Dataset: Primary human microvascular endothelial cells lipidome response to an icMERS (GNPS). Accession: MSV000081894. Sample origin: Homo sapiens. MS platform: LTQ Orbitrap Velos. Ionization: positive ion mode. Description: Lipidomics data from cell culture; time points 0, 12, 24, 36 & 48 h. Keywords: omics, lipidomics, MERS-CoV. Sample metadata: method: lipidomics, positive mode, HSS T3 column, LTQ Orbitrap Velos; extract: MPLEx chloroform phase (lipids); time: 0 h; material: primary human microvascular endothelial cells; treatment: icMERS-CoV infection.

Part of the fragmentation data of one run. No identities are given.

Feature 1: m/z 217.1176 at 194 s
ProductMz: 98.083; 156.123; 138.116; 187.118; 113.092; 83.052; 155.127; 172.143; 111.086; 199.222; 153.193; 95.123; 200.101; 125.142
I: 100; 62; 58; 53; 48; 41; 33; 30; 11; 10; 9; 9; 8; 7

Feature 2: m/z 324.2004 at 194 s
ProductMz: 306.220; 307.270; 289.189; 316.246; 288.337; 279.162; 278.272; 296.358; 266.140; 280.197; 222.104; 240.247; 292.157; 262.236
I: 100; 31; 28; 25; 15; 13; 11; 10; 7; 6; 5; 5; 5; 5

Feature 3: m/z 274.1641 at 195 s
ProductMz: 239.127; 193.122; 221.117; 211.132; 113.059; 257.137; 111.080; 169.122; 111.044; 101.059; 274.164; 183.138; 175.111; 109.064
I: 100; 67; 56; 54; 37; 27; 26; 16; 15; 13; 11; 10; 8; 8

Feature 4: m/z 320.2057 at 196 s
ProductMz: 303.142; 302.200; 185.106; 285.129; 113.052; 320.207; 235.159; 139.048; 123.123; 97.062; 244.995; 227.009; 99.058; 267.156
I: 100; 82; 58; 55; 52; 49; 30; 25; 17; 15; 14; 13; 13; 12

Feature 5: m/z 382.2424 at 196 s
ProductMz: 364.272; 365.233; 327.031; 346.267; 337.299; 350.350; 285.320; 347.181; 141.129; 123.124; 263.262; 97.085; 322.319; 99.060
I: 100; 22; 15; 11; 9; 9; 8; 7; 6; 6; 5; 5; 5; 5

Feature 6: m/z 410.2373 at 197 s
ProductMz: 392.269; 329.216; 347.104; 123.066; 393.223; 391.328; 97.078; 141.070; 365.247; 295.274; 99.052; 375.268; 374.272; 115.115
I: 100; 21; 21; 20; 20; 16; 14; 12; 11; 9; 9; 9; 9; 8

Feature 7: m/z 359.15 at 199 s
ProductMz: 251.102; 267.079; 341.172; 249.104; 127.027; 91.080; 145.047; 97.066; 231.042; 219.101; 105.070; 109.040; 201.014; 129.070
I: 100; 51; 45; 35; 32; 28; 20; 13; 9; 8; 6; 5; 4; 3

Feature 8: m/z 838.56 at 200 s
ProductMz: 771.440; 821.536; 820.640; 803.551; 199.115; 753.565; 683.454; 331.168; 806.597; 775.477; 665.498; 577.349; 802.669; 785.585
I: 100; 90; 31; 23; 20; 11; 11; 9; 8; 7; 7; 5; 5; 5

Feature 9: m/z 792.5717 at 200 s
ProductMz: 775.537; 757.461; 774.579; 339.384; 683.328; 729.601; 679.586; 725.518; 311.246; 747.538; 760.608; 739.484; 476.264; 680.621
I: 100; 91; 73; 19; 17; 16; 14; 13; 12; 11; 11; 9; 8; 8

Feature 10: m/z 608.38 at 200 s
ProductMz: 133.086; 177.112; 591.358; 221.138; 131.070; 175.096; 496.268; 265.164; 99.044; 552.332; 309.190; 97.064; 440.206; 113.059
I: 100; 33; 8; 7; 6; 4; 3; 3; 2; 2; 2; 2; 2; 2

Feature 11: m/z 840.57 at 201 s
ProductMz: 823.571; 795.595; 822.690; 805.558; 773.625; 710.485; 787.659; 311.366; 806.237; 772.330; 199.220; 735.664; 794.733; 808.808
I: 100; 84; 51; 36; 19; 8; 7; 6; 6; 5; 5; 5; 4; 4

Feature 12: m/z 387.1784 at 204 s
ProductMz: 105.060; 281.054; 127.009; 263.073; 265.167; 119.032; 187.101; 369.241; 233.107; 145.028; 370.227; 97.042; 245.058; 109.070
I: 100; 46; 16; 15; 9; 7; 6; 6; 5; 5; 5; 4; 3; 3

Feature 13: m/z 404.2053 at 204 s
ProductMz: 387.243; 359.153; 386.455; 187.153; 188.134; 369.239; 341.223; 385.392; 123.140; 97.014; 121.121; 169.052; 113.100; 241.207
I: 100; 22; 16; 9; 7; 6; 5; 2; 2; 2; 2; 2; 2; 1

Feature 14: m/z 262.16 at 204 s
ProductMz: 217.094; 227.009; 245.146; 244.182; 127.043; 185.163; 99.125; 97.035; 113.088; 209.185; 139.081; 234.194; 149.146; 188.220
I: 100; 40; 34; 14; 10; 8; 7; 7; 5; 5; 4; 4; 2; 2

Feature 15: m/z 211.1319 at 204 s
ProductMz: 193.144; 147.134; 175.126; 151.143; 169.163; 165.133; 153.173; 194.162; 149.160; 137.178; 183.136; 181.132; 123.160; 179.124
I: 100; 36; 13; 10; 8; 6; 5; 3; 3; 2; 2; 2; 2; 2

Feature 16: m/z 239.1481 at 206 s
ProductMz: 133.097; 221.123; 177.081; 89.081; 195.161; 151.065; 181.149; 203.119; 193.127; 179.157; 123.088; 222.199; 111.025; 139.094
I: 100; 58; 30; 29; 11; 10; 9; 8; 7; 6; 6; 5; 4; 3

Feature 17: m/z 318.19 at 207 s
ProductMz: 301.175; 283.230; 300.301; 113.077; 157.088; 127.053; 169.140; 255.264; 99.029; 227.024; 109.080; 290.224; 170.990; 243.103
I: 100; 28; 27; 20; 14; 10; 10; 9; 9; 8; 8; 8; 6; 6

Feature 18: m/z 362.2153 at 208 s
ProductMz: 345.202; 344.283; 99.084; 327.208; 123.087; 97.121; 354.407; 157.118; 279.050; 285.301; 169.133; 111.139; 221.279; 141.136
I: 100; 98; 19; 17; 15; 15; 15; 11; 11; 10; 10; 9; 9; 8

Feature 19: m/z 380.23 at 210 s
ProductMz: 296.160; 268.176; 362.232; 221.149; 321.167; 318.709; 342.894; 324.994; 299.008; 114.100; 102.954; 230.044; 225.008; 129.042
I: 100; 52; 18; 13; 11; 10; 9; 9; 9; 9; 9; 9; 8; 8

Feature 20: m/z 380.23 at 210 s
ProductMz: 362.235; 296.147; 363.263; 345.202; 335.228; 348.291; 123.061; 344.260; 268.309; 334.258; 361.182; 115.008; 320.299; 352.290
I: 100; 27; 26; 11; 11; 10; 9; 8; 8; 8; 8; 4; 4; 4

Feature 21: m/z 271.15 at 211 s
ProductMz: 253.147; 113.052; 254.187; 171.105; 211.245; 235.171; 225.115; 239.161; 271.154; 169.096; 156.074; 139.113; 137.132; 123.088
I: 100; 43; 30; 27; 26; 25; 22; 18; 13; 12; 11; 10; 9; 8

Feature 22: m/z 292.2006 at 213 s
ProductMz: 292.204; 275.151; 209.100; 274.210; 131.100; 210.138; 115.095; 169.003; 257.265; 218.206; 219.158; 125.020; 101.107; 256.110
I: 100; 23; 18; 11; 9; 7; 2; 2; 2; 2; 2; 1; 1; 1

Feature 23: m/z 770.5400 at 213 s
ProductMz: 753.554; 752.550; 735.496; 395.246; 394.396; 378.414; 738.570; 717.815; 486.391; 391.343; 393.389; 377.357; 754.662; 727.615
I: 100; 26; 16; 10; 8; 6; 6; 4; 3; 3; 3; 3; 3; 3

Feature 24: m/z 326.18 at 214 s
ProductMz: 309.200; 221.106; 133.045; 308.379; 177.175; 89.041; 294.252; 281.256; 280.270; 291.156; 268.228; 307.281; 251.061
I: 100; 33; 20; 12; 5; 4; 2; 1; 1; 1; 1; 1; 1

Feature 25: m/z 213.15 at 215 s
ProductMz: 195.124; 138.114; 185.091; 167.059; 153.115; 177.178; 139.080; 155.128; 140.119; 181.128; 196.171; 123.156; 171.193; 111.113
I: 100; 43; 37; 26; 23; 10; 10; 8; 6; 5; 4; 4; 4; 4

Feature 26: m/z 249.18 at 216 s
ProductMz: 231.153; 149.082; 221.130; 175.105; 249.182; 203.148; 135.090; 189.134; 193.151; 127.078; 109.141; 191.128; 99.058; 179.218
I: 100; 50; 26; 25; 24; 21; 17; 14; 13; 9; 8; 8; 7; 5

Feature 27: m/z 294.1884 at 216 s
ProductMz: 277.209; 149.158; 123.121; 259.189; 221.160; 249.161; 237.131; 159.111; 177.161; 179.153; 137.182; 157.158; 135.133; 219.248
I: 100; 23; 16; 16; 15; 13; 12; 12; 11; 11; 10; 9; 7; 6

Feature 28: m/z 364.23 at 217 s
ProductMz: 346.288; 347.250; 308.281; 328.171; 292.300; 122.983; 304.307; 113.104; 280.251; 318.158; 329.247; 310.288; 332.285; 306.247
I: 100; 24; 11; 9; 6; 6; 6; 6; 6; 6; 5; 5; 4; 4

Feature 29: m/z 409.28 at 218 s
ProductMz: 392.312; 391.315; 293.339; 309.241; 333.349; 292.237; 373.290; 308.293; 361.355; 351.341; 307.186; 349.272; 137.101; 393.019
I: 100; 59; 20; 10; 7; 7; 5; 4; 4; 4; 3; 3; 3; 3

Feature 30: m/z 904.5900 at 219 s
ProductMz: 886.627; 887.657; 869.711; 904.601; 851.652; 872.477; 627.640; 625.591; 643.508; 667.567; 529.411; 560.469; 644.739; 605.646
I: 100; 83; 67; 30; 25; 22; 16; 12; 12; 11; 11; 11; 10; 9

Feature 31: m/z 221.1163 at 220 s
ProductMz: 221.117; 193.122; 99.044; 165.054; 149.059; 137.059; 203.106; 175.111; 193.085; 151.074; 151.111; 139.072; 163.111; 135.080
I: 100; 24; 23; 21; 19; 16; 12; 9; 7; 6; 5; 5; 5; 4

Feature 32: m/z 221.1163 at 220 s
ProductMz: 203.117; 99.049; 165.039; 193.117; 179.176; 163.203; 149.033; 161.130; 175.179; 133.097; 151.070; 177.162; 125.087; 123.115
I: 100; 91; 36; 21; 20; 17; 15; 13; 12; 10; 8; 7; 5; 5

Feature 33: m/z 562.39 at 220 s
ProductMz: 187.122; 376.248; 545.300; 553.838; 544.365; 376.910; 154.196; 527.287
I: 100; 97; 15; 4; 4; 4; 2; 1

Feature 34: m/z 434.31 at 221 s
ProductMz: 417.245; 416.276; 399.277; 376.318; 426.346; 425.746; 350.357; 383.256; 123.125; 332.308; 378.200; 371.125; 113.140; 97.119
I: 100; 59; 25; 19; 13; 12; 9; 8; 7; 6; 5; 5; 5; 5

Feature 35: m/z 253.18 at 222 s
ProductMz: 235.139; 195.131; 217.166; 123.082; 193.180; 221.109; 207.116; 183.123; 175.097; 177.099; 211.067; 179.136; 147.074; 197.041
I: 100; 17; 17; 10; 8; 8; 8; 8; 7; 7; 6; 6; 5; 5

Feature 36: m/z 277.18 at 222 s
ProductMz: 221.117; 165.054; 149.059; 249.145; 193.122; 259.132; 249.185; 109.101; 123.080; 235.169; 259.205; 259.167; 217.086; 221.147
I: 100; 13; 8; 4; 4; 3; 2; 2; 2; 2; 2; 2; 2; 2

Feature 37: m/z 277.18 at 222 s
ProductMz: 221.108; 259.156; 203.111; 249.176; 165.102; 149.093; 217.262; 219.169; 235.191; 231.146; 260.213; 193.189; 137.182; 241.260
I: 100; 47; 8; 8; 7; 6; 5; 4; 4; 4; 4; 4; 3; 3

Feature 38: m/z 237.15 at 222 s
ProductMz: 219.108; 167.095; 179.146; 177.149; 209.040; 191.136; 121.151; 115.079; 195.181; 201.177; 193.112; 163.149; 123.101; 181.118
I: 100; 20; 17; 10; 10; 7; 7; 7; 6; 6; 5; 5; 5; 5

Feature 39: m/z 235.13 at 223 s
ProductMz: 217.097; 113.052; 167.064; 189.078; 179.128; 177.125; 175.105; 193.096; 149.057; 135.141; 207.126; 151.044; 161.137; 123.134
I: 100; 39; 23; 11; 9; 7; 6; 5; 5; 5; 4; 3; 3; 2

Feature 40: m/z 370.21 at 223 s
ProductMz: 353.170; 265.093; 352.245; 177.076; 133.042; 89.042; 221.082; 335.309; 338.161; 286.061; 314.153; 362.018; 105.084; 309.281
I: 100; 22; 18; 14; 7; 7; 6; 4; 3; 3; 3; 2; 2; 2

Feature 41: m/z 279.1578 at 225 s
ProductMz: 206.077; 262.216; 263.147; 145.055; 205.082; 150.047; 149.029; 89.105; 151.062; 207.057; 220.251; 244.304; 245.248; 222.118
I: 100; 63; 48; 33; 32; 17; 13; 13; 10; 9; 8; 8; 7; 6

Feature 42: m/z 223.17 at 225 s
ProductMz: 205.168; 177.092; 165.122; 147.088; 123.077; 181.094; 149.098; 195.117; 163.125; 167.174; 191.235; 179.106; 207.043; 153.193
I: 100; 20; 19; 17; 15; 11; 10; 9; 9; 8; 8; 7; 7; 5

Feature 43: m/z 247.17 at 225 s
ProductMz: 229.176; 191.155; 219.192; 189.124; 201.109; 149.114; 177.119; 187.153; 205.165; 135.138; 125.070; 203.226; 173.143; 175.137
I: 100; 69; 27; 21; 17; 15; 14; 12; 10; 10; 8; 7; 7; 7

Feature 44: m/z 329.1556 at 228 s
ProductMz: 255.207; 252.980; 251.011; 183.114; 197.155; 137.072; 175.077; 181.095; 311.249; 195.218; 99.111; 211.205; 239.163; 269.302
I: 100; 76; 57; 46; 33; 33; 22; 22; 17; 16; 12; 12; 11; 11

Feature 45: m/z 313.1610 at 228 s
ProductMz: 181.103; 255.115; 195.108; 183.074; 197.113; 295.177; 137.072; 239.202; 253.189; 123.038; 281.243; 231.149; 225.188; 237.216
I: 100; 56; 48; 32; 19; 18; 17; 16; 15; 15; 10; 7; 7; 7

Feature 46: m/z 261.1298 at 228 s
ProductMz: 243.147; 215.211; 205.117; 203.182; 233.169; 201.199; 149.155; 244.152; 217.259; 175.163; 123.115; 219.136; 179.128; 187.202
I: 100; 35; 30; 24; 22; 20; 18; 18; 15; 10; 10; 9; 8; 8

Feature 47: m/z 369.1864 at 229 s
ProductMz: 309.179; 295.143; 237.099; 287.139; 197.149; 235.112; 351.226; 177.079; 181.075; 137.022; 183.132; 123.013; 179.093; 223.082
I: 100; 61; 49; 46; 33; 24; 21; 20; 20; 17; 16; 15; 14; 13

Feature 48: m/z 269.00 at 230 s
ProductMz: 104.992; 186.995; 181.083
I: 100; 29; 2

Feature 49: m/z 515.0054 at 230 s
ProductMz: 186.995; 268.998; 104.992
I: 100; 47; 31

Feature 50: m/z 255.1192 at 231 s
ProductMz: 181.090; 123.023; 137.045; 237.132; 195.124; 186.971; 197.069; 138.118; 173.063; 223.014; 209.210; 183.079; 139.134; 219.265
I: 100; 57; 45; 39; 23; 14; 11; 10; 9; 5; 4; 4; 3; 3

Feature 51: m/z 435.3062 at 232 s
ProductMz: 377.263; 164.922; 272.130; 357.705; 192.902; 376.758; 297.730; 262.845
I: 100; 34; 31; 30; 29; 28; 28; 26

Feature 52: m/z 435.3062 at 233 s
ProductMz: 377.279; 376.282; 354.374; 418.337; 378.224; 271.916; 419.245; 355.108; 269.022; 428.000; 375.187; 404.371; 319.316; 269.999
I: 100; 48; 23; 22; 13; 13; 12; 11; 9; 7; 6; 5; 4; 4

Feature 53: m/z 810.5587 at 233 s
ProductMz: 399.245; 398.239; 186.995; 246.924; 434.201; 435.198; 612.784; 104.992; 694.787; 400.001; 649.551; 553.458; 368.818; 471.746
I: 100; 98; 48; 44; 39; 38; 27; 27; 27; 23; 23; 21; 20; 20

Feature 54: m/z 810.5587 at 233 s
ProductMz: 398.270; 728.150; 729.105; 769.180; 436.288; 399.240; 435.268; 647.176; 793.660; 770.126; 781.242; 782.029; 772.303; 646.307
I: 100; 89; 63; 62; 54; 52; 37; 28; 25; 23; 21; 16; 16; 15

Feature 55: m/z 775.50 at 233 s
ProductMz: 399.244; 398.241; 400.247
I: 100; 60; 58

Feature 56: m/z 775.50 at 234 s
ProductMz: 399.279; 398.350; 400.242; 400.947; 693.194
I: 100; 62; 60; 2; 1

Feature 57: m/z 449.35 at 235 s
ProductMz: 376.259; 306.851; 449.349; 164.920; 285.179; 285.106
I: 100; 45; 31; 8; 3; 1

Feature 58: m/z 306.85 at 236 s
ProductMz: 164.920; 306.851; 249.110; 249.182; 193.083
I: 100; 27; 2; 2; 1

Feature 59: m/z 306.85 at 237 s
ProductMz: 289.183; 247.246; 249.238; 193.170; 251.106; 179.122; 233.176; 225.234; 261.211; 219.083; 248.211; 223.227; 263.219; 290.191
I: 100; 83; 74; 25; 23; 20; 18; 16; 15; 13; 11; 9; 8; 8

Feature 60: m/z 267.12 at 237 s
ProductMz: 249.194; 209.136; 193.085; 197.134; 179.145; 207.075; 231.229; 136.086; 221.242; 153.146; 123.040; 169.130; 185.102; 235.099
I: 100; 79; 56; 50; 31; 26; 23; 19; 19; 18; 18; 16; 16; 10

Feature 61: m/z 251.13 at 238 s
ProductMz: 193.083; 233.116; 149.059; 205.122; 128.953; 178.086; 123.080; 123.116; 233.153; 191.143; 163.110; 151.073; 140.107; 111.044
I: 100; 25; 20; 19; 15; 12; 8; 5; 5; 4; 4; 4; 4; 3

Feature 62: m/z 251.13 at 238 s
ProductMz: 233.141; 193.083; 123.090; 209.119; 205.203; 191.142; 175.136; 129.060; 215.218; 223.222; 195.152; 149.162; 178.132; 163.158
I: 100; 31; 15; 11; 8; 7; 7; 6; 5; 4; 4; 4; 3; 3

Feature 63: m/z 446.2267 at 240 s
ProductMz: 429.256; 413.237; 428.271; 314.240; 387.258; 386.300; 372.309; 430.193; 437.264; 326.934; 438.129; 411.275; 306.780; 414.363
I: 100; 87; 52; 43; 40; 38; 35; 33; 24; 21; 18; 18; 17; 16

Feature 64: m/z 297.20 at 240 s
ProductMz: 297.203; 227.125; 195.099; 165.088; 151.072; 181.083; 265.177; 196.097; 279.230; 183.063; 213.110; 245.135; 179.104; 221.150
I: 100; 81; 78; 14; 6; 4; 3; 2; 2; 2; 1; 1; 1; 1

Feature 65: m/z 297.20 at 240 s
ProductMz: 227.120; 279.217; 195.114; 196.112; 179.138; 181.086; 265.147; 165.101; 237.131; 239.086; 226.062; 261.242; 251.182; 209.049
I: 100; 21; 19; 8; 5; 5; 4; 3; 3; 2; 2; 2; 2; 2

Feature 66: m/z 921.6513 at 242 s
ProductMz: 904.564; 903.140; 889.494; 867.742; 724.174; 864.026; 878.233; 861.662; 593.413; 751.708; 612.489; 750.508; 813.453; 548.081
I: 100; 84; 83; 79; 74; 60; 58; 45; 45; 43; 40; 38; 37; 37

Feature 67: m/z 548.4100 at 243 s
ProductMz: 171.093; 173.111; 172.133; 377.261; 376.249; 531.429; 154.076; 530.721; 378.316; 155.127; 156.186
I: 100; 80; 77; 25; 14; 6; 3; 3; 2; 1; 1

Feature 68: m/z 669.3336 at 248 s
ProductMz: 652.413; 295.249; 651.677; 339.972; 650.686; 596.846; 609.433; 193.158; 610.918; 496.905; 647.517; 124.919; 424.914; 653.206
I: 100; 70; 35; 21; 8; 3; 2; 2; 2; 1; 1; 1; 1; 1

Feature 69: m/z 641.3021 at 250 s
ProductMz: 624.220; 267.235; 340.061; 633.020; 249.298; 609.399; 622.630; 266.324; 558.942; 581.779; 605.170; 537.686; 277.183; 582.527
I: 100; 31; 16; 8; 6; 3; 3; 2; 2; 2; 2; 2; 1; 1

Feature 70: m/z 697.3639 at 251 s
ProductMz: 680.409; 323.332; 678.998; 340.011; 305.330; 677.785; 322.357; 689.198; 675.669; 193.165
I: 100; 87; 20; 18; 17; 2; 2; 2; 1; 1

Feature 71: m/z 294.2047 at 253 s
ProductMz: 277.136; 221.161; 276.278; 238.202; 123.153; 249.205; 210.091; 131.111; 224.235; 237.188; 235.205; 231.160; 136.071; 234.205
I: 100; 87; 37; 7; 6; 5; 4; 4; 3; 3; 3; 3; 3; 2

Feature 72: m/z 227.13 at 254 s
ProductMz: 209.121; 169.081; 181.186; 167.137; 210.116; 153.099; 163.118; 123.153; 195.146; 165.161; 127.063; 155.170; 109.149; 139.133
I: 100; 76; 14; 14; 11; 9; 8; 8; 8; 7; 6; 5; 5; 4

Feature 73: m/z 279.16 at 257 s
ProductMz: 248.974; 149.023; 250.953; 221.115; 149.059; 260.948; 137.096; 261.147; 163.112; 123.117; 233.114; 221.153; 151.111; 222.121
I: 100; 45; 24; 23; 11; 6; 6; 5; 4; 4; 4; 3; 3; 3

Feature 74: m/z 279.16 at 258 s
ProductMz: 205.141; 261.165; 149.055; 221.198; 243.238; 235.247; 219.198; 237.289; 262.222; 251.183; 193.137; 151.188; 233.171; 167.092
I: 100; 30; 17; 7; 5; 4; 3; 3; 2; 2; 2; 2; 2; 2

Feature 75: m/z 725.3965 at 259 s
ProductMz: 708.461; 351.294; 707.786; 333.413; 340.003; 716.665; 680.535; 717.722; 666.911; 352.002; 622.165; 682.414; 658.545; 696.385
I: 100; 79; 37; 24; 22; 5; 5; 3; 3; 2; 2; 2; 2; 2

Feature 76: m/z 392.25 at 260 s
ProductMz: 308.196; 374.243; 392.253; 207.112; 290.183; 224.139; 307.184; 149.023
I: 100; 36; 13; 8; 4; 4; 3; 1

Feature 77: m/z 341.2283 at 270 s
ProductMz: 271.111; 195.107; 341.232; 277.200; 309.220; 323.246; 209.178; 241.185
I: 100; 39; 12; 9; 4; 2; 1; 1

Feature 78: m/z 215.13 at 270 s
ProductMz: 97.077; 197.054; 99.079; 74.106; 123.091; 155.185; 138.173; 181.199; 156.162; 187.224; 198.188; 140.187; 185.189; 116.126
I: 100; 54; 43; 41; 39; 34; 20; 19; 15; 15; 12; 11; 9; 7

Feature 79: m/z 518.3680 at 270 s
ProductMz: 143.118; 142.159; 143.162
I: 100; 29; 11

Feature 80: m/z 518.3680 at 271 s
ProductMz: 143.081; 142.157; 501.161; 509.753; 387.182; 377.312
I: 100; 14; 11; 6; 1; 1

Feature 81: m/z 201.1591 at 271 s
ProductMz: 74.109; 138.131; 183.133; 171.140; 168.169; 156.158; 184.197; 57.921; 123.140; 160.023; 145.087; 128.164; 112.128; 153.172
I: 100; 66; 55; 50; 33; 32; 24; 11; 9; 9; 9; 4; 4; 4

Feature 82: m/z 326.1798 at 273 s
ProductMz: 133.086; 221.102; 326.183; 309.154; 133.049; 177.112; 221.138; 177.075; 165.088; 255.156; 211.131; 151.072; 265.127; 209.115
I: 100; 33; 25; 21; 20; 13; 9; 5; 5; 4; 2; 2; 2; 1

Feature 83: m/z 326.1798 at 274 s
ProductMz: 309.148; 221.147; 133.053; 308.230; 177.209; 89.091; 255.258
I: 100; 33; 20; 5; 4; 4; 2

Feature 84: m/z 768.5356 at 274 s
ProductMz: 751.435; 723.451; 393.291; 733.483; 752.559; 392.329; 353.245; 760.320; 376.200; 682.985; 709.380; 377.224
I: 100; 3; 3; 2; 2; 2; 1; 1; 1; 1; 1; 1

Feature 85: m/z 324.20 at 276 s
ProductMz: 255.166; 306.177; 307.216; 289.151; 211.157; 267.256; 193.070; 165.203; 173.211; 152.113; 140.182; 251.167; 209.161; 265.230
I: 100; 63; 38; 25; 20; 14; 13; 12; 11; 11; 11; 10; 10; 9

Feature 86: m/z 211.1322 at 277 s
ProductMz: 193.150; 147.154; 175.116; 165.169; 151.090; 169.112; 153.113; 123.084; 109.118; 183.162; 149.124; 137.098; 181.218; 133.060
I: 100; 41; 14; 11; 11; 11; 7; 4; 4; 3; 3; 3; 2; 2

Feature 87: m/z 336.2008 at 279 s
ProductMz: 318.223; 319.164; 123.154; 291.155; 301.125; 115.117; 252.263; 169.155; 261.218; 273.217; 304.173; 97.065; 251.103; 101.128
I: 100; 48; 31; 31; 26; 24; 13; 11; 11; 11; 9; 7; 7; 7

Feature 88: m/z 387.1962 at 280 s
ProductMz: 105.069; 387.199; 255.120; 183.062; 195.099; 331.130; 313.162; 181.083; 171.149; 123.041; 255.156; 197.078; 138.065; 137.057
I: 100; 74; 26; 18; 14; 12; 10; 9; 5; 4; 4; 3; 3; 3

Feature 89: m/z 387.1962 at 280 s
ProductMz: 105.095; 255.142; 331.143; 281.126; 313.181; 195.094; 183.073; 171.156; 181.105; 327.224; 127.110; 263.092; 369.193; 197.096
I: 100; 71; 48; 43; 40; 34; 27; 25; 18; 16; 15; 15; 13; 10

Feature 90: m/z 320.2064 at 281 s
ProductMz: 303.176; 285.130; 302.341; 185.141; 245.098; 113.052; 123.078; 235.143; 227.144; 139.081; 99.103; 127.135; 97.085; 169.152
I: 100; 43; 40; 21; 16; 15; 11; 10; 10; 9; 8; 7; 7; 7

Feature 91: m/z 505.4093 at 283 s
ProductMz: 130.157; 376.282; 475.203; 476.212; 488.089; 433.193; 462.264; 445.200
I: 100; 40; 13; 8; 8; 6; 3; 1
